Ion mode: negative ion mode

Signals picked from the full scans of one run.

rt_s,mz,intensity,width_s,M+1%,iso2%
62,566.055,1.2e2,10,-,-
73,344.035,9.1e1,12,-,-
74,643.172,1.5e2,3,-,-
79,422.030,3.1e2,3,-,-
79,643.175,2.2e2,3,30,-
81,337.084,1.2e2,4,-,-
83,361.034,1.1e2,4,-,-
84,757.023,1.9e2,8,27,-
85,756.027,1.7e2,7,-,-
85,359.030,9.6e2,14,-,-
86,361.039,1.3e2,3,-,-
86,718.032,1.2e2,5,46,35
86,1024.152,2.8e2,8,58,46
86,718.025,1.3e2,8,43,-
86,705.063,1.0e2,6,-,-
87,666.081,2.0e2,7,-,-
87,665.113,1.5e2,4,-,-
87,457.964,8.9e1,9,-,-
88,703.068,2.2e2,9,-,-
88,344.037,1.3e2,9,-,-
88,306.078,7.7e2,8,15,8
88,272.092,2.3e2,8,19,-
88,667.089,1.4e2,6,-,-
89,254.082,1.4e2,8,-,-
91,540.057,2.4e2,7,-,-
92,1021.139,7.9e1,6,-,-
92,456.951,1.1e2,15,-,-
95,361.040,1.3e2,4,-,-
98,436.047,2.9e2,9,15,-
99,756.021,1.9e2,9,-,-
99,456.950,1.3e2,14,-,-
100,362.038,8.1e1,12,-,-
101,358.009,3.0e3,25,-,-
101,437.996,1.3e2,7,-,-
101,274.994,7.6e1,9,-,-
102,359.032,1.3e3,13,-,-
102,755.021,8.5e2,12,27,33
102,358.484,4.9e2,6,-,-
102,769.976,4.3e2,8,27,27
102,358.320,2.4e2,6,-,-
